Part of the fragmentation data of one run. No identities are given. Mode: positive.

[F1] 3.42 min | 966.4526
950.9007=35
903.1893=26
876.1008=28
836.3704=26
836.2847=27
820.2413=31
773.6855=30
740.4161=31
733.6915=31
703.5123=34
690.2720=32
604.7021=31
521.2769=48
520.2776=100
520.0861=26
518.3408=26
472.1955=24
368.2419=27
361.1749=27
344.1540=28
266.1449=29
204.0937=32

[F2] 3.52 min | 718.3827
718.3852=100
649.0071=32
643.3387=63
533.1842=29
531.2499=28
530.2526=57
502.2674=38
483.0912=28
474.2508=30
444.8854=29
428.1965=31
418.1857=56
417.1864=64
415.2007=42
400.2211=38
343.1541=29
286.1318=45
245.1266=34
217.1226=52
130.0800=31
120.0733=30
98.0574=33

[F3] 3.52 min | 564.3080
520.1809=37
454.2458=38
442.1954=41
434.2075=41
433.2216=39
405.2016=47
346.1311=37
320.1207=42
298.1332=38
286.1334=61
285.9686=36
282.1426=38
273.0832=38
269.1260=36
255.1123=40
245.1818=36
245.1289=42
240.1888=39
240.1271=45
184.0676=100
143.1201=49
121.0783=41

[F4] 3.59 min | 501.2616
499.7355=21
499.7043=21
485.1927=27
457.8021=21
452.1284=26
448.1690=22
447.1714=21
439.8642=27
429.6594=23
427.2462=22
408.2091=22
406.1817=23
393.1640=21
378.1769=23
365.2163=34
343.2059=24
330.1593=47
261.1206=25
231.1129=42
230.1095=100
213.0823=42
143.0075=22

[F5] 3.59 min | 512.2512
510.3632=44
510.2238=40
504.2823=59
488.2608=45
477.2061=50
466.6906=54
465.1961=40
454.3097=44
451.9930=46
436.0836=40
366.8457=49
288.1699=56
261.1376=41
240.1396=44
234.1225=50
233.1246=48
230.1076=93
205.0940=55
172.1265=50
162.0995=47
136.0685=100
115.0792=42

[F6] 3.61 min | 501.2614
498.3129=21
460.3167=21
456.8657=22
456.2493=25
454.1143=24
423.7248=20
423.1557=21
420.0062=24
403.2357=22
390.1241=20
365.2285=25
359.2374=20
341.1300=22
313.1440=21
299.6913=21
247.2641=23
230.1111=100
226.9451=20
212.1282=20
133.0558=20
121.0826=27
107.0888=21

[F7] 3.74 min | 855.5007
855.5076=28
852.2333=12
748.6945=13
719.2239=18
706.2905=14
641.0845=15
550.2756=12
509.9543=13
496.3085=43
399.2826=12
361.1890=18
360.1900=100
328.0047=14
325.1930=12
301.1725=14
296.1990=12
234.1926=13
200.0480=13
175.8320=12
173.1225=12
120.0712=12
104.0470=15

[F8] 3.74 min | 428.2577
398.2546=88
393.8389=46
387.7193=53
369.2694=48
369.2389=49
365.1178=47
361.1952=70
360.1807=58
291.1870=50
290.0135=47
280.1612=50
280.1379=48
268.0730=46
263.1329=83
228.0076=56
226.9573=61
212.1863=62
202.0736=53
197.1266=100
189.0023=52
184.1352=58
169.1249=58

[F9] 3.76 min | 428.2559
425.3281=31
425.1476=37
397.2425=42
395.2886=33
393.2668=33
386.0211=35
380.1451=36
380.0675=31
366.8573=33
361.1934=44
348.9911=41
328.9640=29
298.1724=81
297.2052=39
296.1912=31
264.1475=33
263.1340=100
248.9535=30
224.0921=30
208.1369=30
184.0732=36
117.0707=32

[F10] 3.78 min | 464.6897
462.2876=62
390.2625=45
388.1059=64
364.2292=44
344.8743=42
342.7163=47
336.1074=100
330.6769=47
324.6913=50
295.1183=43
284.1337=61
225.1090=47
222.7659=56
217.1010=44
197.0207=47
166.0837=45
159.0853=90
156.0747=53
153.9913=47
140.0632=47
125.0652=51
55.0302=51

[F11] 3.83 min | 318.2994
318.3001=28
288.2068=40
282.1458=27
278.8869=29
256.2614=100
252.0864=33
243.0493=30
217.1503=28
212.2412=35
207.1132=28
199.1259=32
195.9048=31
195.0786=33
193.0055=35
187.1766=31
178.0495=29
146.0522=39
145.0704=30
125.0287=36
118.0629=40
116.0652=33
113.0540=30

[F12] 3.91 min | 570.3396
511.2090=18
469.1829=19
468.8597=20
466.2441=18
452.2207=21
429.2104=20
418.1985=23
391.1747=24
376.2491=18
372.2080=22
354.7797=21
294.1859=17
291.1703=23
271.9243=19
219.1401=21
210.1223=19
205.0885=19
197.1351=19
184.0692=100
171.1440=20
169.0966=17
130.0620=20

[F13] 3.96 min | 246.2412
246.2389=48
244.1653=69
231.9385=23
230.0969=22
202.2091=24
194.9285=31
186.0867=27
184.8998=27
173.0751=23
172.0701=29
161.0725=24
160.0653=20
159.0623=100
155.1263=27
146.0570=20
135.0738=22
114.0229=22
109.0599=22
106.0788=47
100.0673=24
91.9244=23
70.9093=21

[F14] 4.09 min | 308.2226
291.2063=31
290.2084=100
272.2001=25
268.1549=30
262.2142=22
258.2462=26
248.2073=22
237.9836=18
237.0269=28
219.0372=23
192.1406=29
185.0708=28
179.1302=32
160.1124=24
159.0693=20
145.0900=21
136.0699=25
131.0784=22
122.0481=22
115.0239=23
114.9962=19
106.0682=29

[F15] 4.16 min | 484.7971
484.7987=27
474.2737=34
473.2731=44
468.8252=37
468.3197=39
468.2223=28
466.2969=29
432.9197=27
397.2346=59
395.2686=36
387.2066=27
358.2356=28
346.2092=45
345.7022=29
299.1719=31
297.1849=100
279.1682=27
269.1231=27
242.1541=36
237.1462=34
230.1095=28
132.0985=48

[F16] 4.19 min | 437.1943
437.1923=100
419.9091=26
378.2238=22
353.7050=27
327.1588=23
320.9130=31
305.8853=26
304.1167=25
296.8263=26
290.1392=28
277.2122=24
277.1525=23
264.1591=28
245.1635=25
240.1090=23
184.0711=22
166.0805=30
164.9160=27
164.0917=26
118.0717=33
104.1040=29
102.0516=32

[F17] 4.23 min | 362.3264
344.3129=24
334.0827=21
318.8989=25
306.1602=24
301.2852=21
300.2827=100
275.1523=32
263.1706=21
262.0776=26
257.2558=29
256.2548=19
246.0178=28
238.2536=24
232.9309=30
232.0724=42
213.1876=22
184.9679=27
163.0637=26
144.0636=24
119.0792=23
105.0317=32
104.9787=27

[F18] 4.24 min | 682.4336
611.3745=21
583.8002=19
570.2327=20
533.1804=19
514.4935=27
513.7718=20
473.9829=21
439.2307=23
438.2347=20
438.1939=41
437.1942=100
422.8496=19
370.0387=23
302.1699=23
297.2034=31
270.1719=21
268.2231=20
211.1387=34
156.9808=19
145.0587=25
133.0285=19
120.9778=22

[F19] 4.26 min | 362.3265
360.2542=16
342.2375=19
328.2139=14
312.1137=16
302.0453=17
301.2885=16
300.2849=100
279.1632=16
269.0219=15
257.2589=17
256.2572=17
244.1427=19
208.1341=16
206.9246=16
177.1113=18
151.0061=19
149.0152=16
148.1397=15
146.1150=24
139.1087=15
130.0801=17
124.9889=16

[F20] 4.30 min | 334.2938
334.2940=39
318.2599=45
316.2719=40
298.2507=32
289.1676=41
273.1365=54
272.2757=26
272.2507=37
263.1192=38
252.0903=45
228.2242=52
222.0925=43
220.1074=46
207.0422=57
183.0599=36
174.0612=48
143.0934=44
136.9211=35
135.0395=45
132.0940=100
111.1165=35
105.0644=48

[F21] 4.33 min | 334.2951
334.2996=38
323.1480=34
314.2193=33
307.1288=37
272.2529=100
259.9626=38
245.1026=38
229.2283=81
228.2272=85
216.9075=35
198.1029=38
193.9026=33
186.9186=35
185.2061=38
184.1989=33
164.1478=34
156.0698=32
150.0322=47
142.0552=32
132.0923=48
131.0419=34
121.0556=39

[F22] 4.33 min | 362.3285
362.3255=59
308.1233=32
303.2604=35
301.2813=32
300.2824=100
281.8124=35
274.0380=32
271.2489=39
235.1529=41
217.1684=44
196.0668=33
193.0419=32
188.1364=34
182.0115=50
181.1509=34
175.1127=41
146.1102=34
139.0666=32
132.0985=32
102.0863=35
91.0473=48
65.9042=48

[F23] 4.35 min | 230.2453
215.0917=30
198.0918=34
197.0403=31
192.9286=36
183.0544=39
178.9165=28
174.0822=31
172.0667=33
159.2098=11
159.0641=100
140.1008=31
132.0048=37
122.0899=30
111.0745=35
95.0779=35
84.0652=29

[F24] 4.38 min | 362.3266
362.3302=18
356.2429=13
301.2853=16
300.2884=100
294.2100=13
277.1427=19
274.2752=27
271.0819=26
256.2645=69
239.1113=19
232.0634=19
194.1354=21
184.0626=16
146.1079=27
137.0398=18
132.0962=22
118.1179=27
110.0869=17
106.0292=23
105.0257=18
100.0715=19
93.0632=27

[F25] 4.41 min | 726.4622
684.1747=8
666.5084=9
639.2621=7
578.9641=6
563.6190=8
548.1680=7
494.8108=7
481.3045=6
480.1965=7
438.1868=12
437.1916=18
433.3002=8
432.8572=6
416.4951=9
401.1930=7
357.0200=11
340.2840=7
314.2560=6
313.2489=20
312.2492=100
134.9999=7
120.0755=6

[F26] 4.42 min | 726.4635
640.7570=8
636.2977=8
620.8105=11
543.1628=9
474.9487=8
455.3152=9
453.2077=8
438.1959=16
437.1922=22
357.8588=8
346.1349=8
339.1525=9
313.2519=21
312.2470=100
308.8672=11
304.1822=10
298.1573=10
297.2579=12
218.7483=8
201.1187=8
185.0894=10
148.0500=9

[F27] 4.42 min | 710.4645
669.0996=9
612.7765=10
586.8029=10
577.8874=11
573.3576=12
532.8077=8
517.7608=8
488.7928=8
439.1842=10
438.1934=13
437.1907=100
437.0022=10
405.8529=10
360.1923=8
357.9040=9
321.1478=9
320.6631=9
304.9009=9
304.1128=8
297.2579=9
202.1273=9
132.9802=12

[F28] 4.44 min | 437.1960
437.1930=100
421.1734=10
420.2920=12
417.2507=13
407.1647=12
397.1584=12
360.2679=10
346.2793=11
340.9796=18
340.9135=9
339.1965=11
334.2315=10
325.1858=12
304.1186=17
281.0644=12
229.0692=11
223.0983=18
214.9164=10
190.9135=11
187.1088=9
120.0690=12
105.0255=12

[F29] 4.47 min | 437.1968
437.1915=100
422.2271=13
413.2649=11
384.3026=20
372.2072=14
358.1973=14
346.0568=17
333.1190=13
332.1430=10
332.0233=16
320.2639=13
303.1419=13
303.1141=15
286.0760=19
279.1893=13
272.1895=17
231.0637=18
220.1008=18
184.0648=12
166.0545=16
142.1544=14
49.9021=13

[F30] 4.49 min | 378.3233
378.3221=41
335.3018=10
321.1159=10
318.9200=12
316.2778=25
300.1465=12
273.2596=23
272.2556=100
269.8252=12
267.0577=11
266.9439=10
251.1665=9
237.9311=10
228.2278=10
210.2152=12
204.0696=9
146.1117=18
142.9909=9
142.9600=9
132.0969=19
86.8757=13
66.9729=10

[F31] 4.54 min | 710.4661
653.3374=6
575.1354=5
528.2798=5
509.0287=5
508.8132=6
476.1328=6
440.6862=5
439.2005=14
438.9005=5
438.1961=36
437.3542=6
437.1910=100
413.2043=6
410.9185=6
401.2007=7
389.8883=5
354.2021=6
282.8882=6
266.0017=6
248.1659=6
242.2249=5
158.9559=5

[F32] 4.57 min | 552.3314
461.2313=31
446.9444=24
444.7977=27
441.4640=26
439.0053=26
374.0294=26
359.2454=33
353.1550=33
338.0215=27
313.1197=24
312.1840=27
310.2676=47
309.1332=26
296.2528=50
277.9545=25
259.9496=28
236.9348=26
218.1016=26
190.0953=26
184.0689=100
159.0741=24
107.0415=26

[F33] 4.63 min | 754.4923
739.2254=14
667.9990=13
624.2458=14
592.8041=14
484.8860=13
437.1835=24
373.2102=18
369.6787=16
359.0493=15
341.2797=28
340.2781=100
339.1929=19
301.2159=16
288.9236=12
255.0966=13
229.7534=14
227.1282=18
217.0743=14
200.9467=13
147.8419=15
138.0453=13
135.0023=20

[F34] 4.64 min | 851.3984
752.0027=24
738.7982=29
726.6756=23
720.6813=23
705.6615=28
675.1191=26
550.7798=29
518.8254=20
478.8331=20
438.1894=28
437.1883=100
428.9958=25
373.8946=26
349.1694=27
317.2132=23
302.1696=22
281.1478=21
253.0163=31
229.1566=21
201.1216=25
149.0006=30
128.9479=23

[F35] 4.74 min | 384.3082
384.3043=100
381.1731=21
369.2001=24
368.9096=28
338.2404=24
337.1107=26
333.1698=23
324.1888=21
318.8590=23
301.1015=30
277.1485=22
275.0856=21
273.8858=29
267.9521=24
256.2542=23
237.0945=21
232.8788=27
220.0860=31
170.9641=26
158.0866=22
147.0662=23
112.1061=23

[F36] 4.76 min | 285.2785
270.2736=38
270.1780=38
242.2467=40
242.0238=49
233.1644=39
226.2525=50
201.0735=37
192.2407=47
173.0753=49
170.1146=52
162.0513=31
159.0599=47
158.0517=45
157.0728=37
145.0657=54
129.0201=39
113.0510=44
108.0794=42
107.0805=40
106.0776=100
105.0989=50
102.0856=55

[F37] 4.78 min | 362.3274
362.3235=58
302.2834=14
301.2850=33
300.2862=100
289.1465=16
275.1847=17
274.2680=12
260.2283=14
256.2590=70
251.0419=14
238.8862=17
235.1981=14
235.0578=13
233.1856=13
212.2287=24
194.1377=13
176.1828=13
167.8335=12
146.1115=23
134.0168=13
132.1032=17
102.0847=12

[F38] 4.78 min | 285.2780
270.2703=100
270.1763=44
229.1443=39
201.0719=42
200.1013=39
198.0794=53
183.0621=49
182.9087=75
181.0407=49
172.1655=43
172.0689=85
169.0988=45
164.9386=48
160.0666=49
159.0644=79
157.0951=42
145.0129=58
136.0769=53
121.0913=55
106.0799=98
102.0823=60
95.0738=42

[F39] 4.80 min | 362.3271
362.3262=32
344.2698=7
329.8629=7
305.0504=7
302.3079=7
302.2802=10
301.2868=35
300.2851=100
300.2222=7
280.0879=8
257.2585=11
256.2576=43
240.2690=6
238.2533=12
232.0782=7
212.2314=13
149.0127=7
146.1097=16
132.0946=12
105.0275=7
102.0857=6
72.0634=7

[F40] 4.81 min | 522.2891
504.2845=39
504.2533=36
487.2618=43
486.2608=100
378.8775=27
378.1498=26
364.8440=31
346.1016=36
340.8694=27
327.9290=34
321.3404=43
307.2644=31
298.2570=36
296.2538=74
260.1612=28
252.1751=27
149.9930=31
147.9986=81
129.0971=33
119.9665=32
111.8894=28
107.9615=30

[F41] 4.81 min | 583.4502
570.0848=13
548.9556=14
438.9467=13
437.1847=20
426.2516=14
394.2101=12
373.7291=16
365.1671=13
341.2819=21
340.2816=100
328.2245=12
308.1543=15
296.2520=26
244.7211=16
241.9930=12
226.9453=12
184.0650=12
173.0745=14
172.0847=12
124.0718=16
119.0769=15
104.0978=13

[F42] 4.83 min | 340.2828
340.2779=100
338.1930=22
332.2083=34
323.0508=29
275.9708=38
270.8618=17
260.8964=33
244.1652=36
242.8881=30
232.9609=34
225.2757=12
222.7506=20
221.0583=22
220.0183=37
193.1300=34
183.0917=31
177.0395=44
164.1016=26
160.0364=32
159.0463=20
95.0757=22
45.0448=38

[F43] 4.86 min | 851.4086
819.3741=29
766.3031=24
739.3759=24
735.0112=16
719.7353=17
692.0283=22
672.0562=16
634.8125=14
627.2360=25
591.9124=16
533.1885=15
518.0455=16
439.2051=15
437.1917=100
427.2416=17
425.7009=16
375.2110=17
353.2255=19
288.9198=15
286.1366=21
270.9960=19
195.8964=16

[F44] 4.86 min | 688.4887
566.8917=23
550.7745=20
498.2683=21
459.1904=17
452.8262=17
449.1419=18
437.1840=31
429.8074=32
412.8606=18
411.3057=21
403.2275=20
385.0986=21
357.2001=21
305.9089=19
296.2582=39
275.2811=25
274.2713=100
272.2552=19
262.9151=17
229.1292=17
145.9055=17
104.1220=23

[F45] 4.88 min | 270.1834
270.1866=44
268.1737=27
253.0634=22
231.1151=22
199.0950=27
198.9210=23
198.0829=70
196.0774=21
188.1414=27
184.0683=21
183.0594=30
182.1077=29
176.0904=30
172.0689=22
160.0515=24
159.0635=100
158.0562=27
150.9374=26
149.0490=24
122.8801=26
106.0556=24
100.0693=26

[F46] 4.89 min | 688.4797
655.3119=14
642.8531=18
619.9081=22
598.3433=14
592.5322=14
550.0043=15
540.1341=16
415.1924=21
415.1234=16
409.3833=16
374.1789=14
371.1716=17
353.2234=19
345.1876=17
296.2453=33
275.2732=47
274.2701=100
257.1149=16
212.0992=15
177.1083=22
157.0702=20
104.0976=17

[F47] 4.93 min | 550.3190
544.8103=61
491.7841=54
482.9735=42
472.7273=54
434.2120=42
392.8328=50
370.8578=68
362.9048=44
298.1815=40
297.2581=50
296.2509=88
289.1502=46
275.2709=44
244.1178=42
212.0270=55
203.0647=41
193.0390=49
187.0544=44
181.1534=53
171.0892=42
156.9781=44
104.0978=100

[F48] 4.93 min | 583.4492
563.3265=9
475.8556=9
457.3298=11
396.2115=9
346.2017=9
341.3398=11
340.2788=100
340.2380=12
332.8363=10
312.2894=11
312.2542=9
310.2629=17
310.1343=10
297.2551=12
296.2530=23
275.2709=10
274.2677=32
268.9990=9
263.1833=11
230.2482=12
220.9284=11
208.9500=9

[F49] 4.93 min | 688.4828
627.0775=5
568.2054=5
416.2111=5
410.1732=6
406.0816=5
372.0619=6
362.1472=6
297.8552=6
297.2589=6
296.2533=9
276.2748=10
275.2726=35
274.2701=100
270.1815=6
260.1677=6
256.2609=5
252.7379=5
225.9872=5
218.8073=7
208.9212=5
201.1132=5
189.8622=5

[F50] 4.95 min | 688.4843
606.3472=6
554.0486=4
519.0250=5
507.7555=5
427.2423=5
413.2616=4
379.8621=5
374.2642=6
368.1847=6
337.8862=4
318.2986=5
305.1548=7
296.2519=13
276.2687=10
275.2747=19
274.3119=6
274.2707=100
266.1287=4
264.1816=4
230.2422=4
212.1343=6
177.0398=6

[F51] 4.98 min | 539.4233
501.9175=13
497.7409=16
438.2054=17
400.9861=15
390.8481=16
368.3260=12
337.2721=14
322.1508=14
298.2686=14
297.2521=24
296.2546=100
284.1617=14
271.1472=13
269.0970=14
266.1473=26
262.1805=13
224.1398=13
220.8930=16
209.0479=16
191.0704=13
186.0762=16
170.2108=13

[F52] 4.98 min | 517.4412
483.2711=12
478.9552=19
382.0833=17
381.8112=13
355.8109=15
297.2461=12
296.2563=37
281.0412=11
276.2853=11
275.2753=13
274.2687=100
260.1582=27
259.2764=13
254.9124=13
244.1602=34
232.1602=14
230.2423=13
212.2334=28
207.1078=16
189.0763=13
186.1386=15
164.0025=16

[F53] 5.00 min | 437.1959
437.1907=100
418.2226=7
384.9117=9
359.2000=7
323.2478=7
316.1935=9
303.1111=7
300.1498=7
294.2812=10
290.1999=10
272.8927=10
237.1246=6
220.9254=8
214.9135=10
213.1147=8
212.1313=7
207.1650=7
204.1662=8
201.0821=7
192.9698=9
176.9762=8
124.9911=7

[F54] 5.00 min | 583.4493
581.3746=11
467.2495=12
437.1895=11
421.2919=12
412.8449=13
383.2896=16
380.2381=14
375.2230=11
370.9421=17
341.2830=39
340.7299=13
340.2790=100
335.2107=14
331.1542=13
319.2931=16
299.0547=14
245.1072=14
214.9106=11
198.0551=15
173.0713=15
132.8449=17
110.0283=12

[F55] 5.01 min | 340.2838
340.2807=100
313.8138=6
290.8682=6
287.2118=8
244.2672=5
244.1640=5
240.2258=41
239.2527=6
238.8897=5
238.2567=10
228.9762=9
211.0925=5
207.0277=7
183.1684=7
165.0642=6
160.0392=6
144.0803=7
131.1580=5
117.0772=8
113.9254=5
97.0925=6
95.0778=7

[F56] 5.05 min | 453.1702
451.3857=71
450.3776=72
450.2649=23
346.3130=21
345.3143=50
344.3163=100
344.2167=22
343.7997=21
322.1578=21
321.7223=25
309.2416=24
299.1649=21
284.9973=30
282.2699=23
260.1559=52
258.0604=22
220.9255=22
212.9667=21
212.2444=24
176.1274=34
131.0782=24
72.9938=22

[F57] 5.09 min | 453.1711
451.3811=48
451.1692=26
450.3775=100
441.7486=33
407.9926=27
393.1842=26
385.8846=28
345.3213=29
344.3444=35
344.3072=47
331.9951=36
325.1647=26
301.2852=25
300.2863=43
291.8667=29
274.2719=24
266.8759=27
238.2524=29
191.0100=28
175.1127=33
147.1124=30
144.1066=25

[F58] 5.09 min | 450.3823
450.3760=72
425.0864=29
388.3449=26
387.2107=27
365.2018=38
345.3202=54
344.3124=100
342.2671=29
340.2237=27
338.0363=27
337.0256=82
301.2852=55
300.2886=59
297.2515=29
256.2612=31
237.0820=26
190.1366=29
184.2218=33
148.1156=26
145.0947=31
132.0985=31
130.0779=28

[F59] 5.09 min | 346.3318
346.3343=29
344.3105=35
328.3171=16
319.0908=8
310.8744=14
303.2777=16
292.2203=13
289.1370=10
286.2113=10
285.2953=17
284.2916=100
283.2035=15
267.1522=11
264.1729=14
249.8963=19
235.1468=15
171.0426=15
147.1124=8
146.0525=15
128.0594=14
109.0539=14
102.0838=25

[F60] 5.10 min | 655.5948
610.2878=40
601.2340=56
595.2292=48
576.7362=45
526.9328=49
437.1923=92
415.2055=57
409.1870=43
405.1924=41
389.2191=61
348.6570=48
347.8401=42
318.1747=40
316.9585=45
316.2186=43
260.1422=53
245.2757=60
244.2612=100
233.1679=41
219.1196=44
171.1102=61
143.1135=60

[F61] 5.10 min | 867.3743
836.0264=8
813.0782=9
760.9282=8
746.8837=10
740.1406=10
684.7742=9
677.8882=8
655.2166=9
625.1415=13
533.9526=9
488.1998=8
458.3946=9
455.1675=10
454.1697=24
453.8990=10
453.1644=100
437.2066=34
433.2429=11
395.2344=10
371.3756=11
246.1084=9
104.1019=13

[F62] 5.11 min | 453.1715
451.3846=31
450.3731=54
435.3364=24
389.3433=47
388.3391=48
379.1800=19
339.0209=22
327.8464=29
302.2987=21
301.2880=59
300.2875=100
298.1542=23
295.2789=27
293.1426=18
292.9587=20
263.1673=26
256.2652=35
253.2032=22
227.8155=19
214.9194=22
132.0997=25
63.9275=21

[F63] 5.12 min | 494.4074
494.4038=96
438.1942=21
409.1667=28
408.8287=19
389.3181=20
388.3368=69
373.2296=22
345.3147=50
344.3140=100
337.2721=19
323.2516=19
295.2173=20
281.8957=19
212.8362=18
197.1239=23
176.1303=22
151.0452=19
146.1078=20
137.0630=20
124.9956=28
105.0113=19
100.0734=18

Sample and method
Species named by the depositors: Bacteria
MS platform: maXis
This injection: method: maXis LC-MS/MS; material: bacterial culture; medium: artificial sputum medium; health: cystic fibrosis
Study: CF sputum bacterial isolates
Accession: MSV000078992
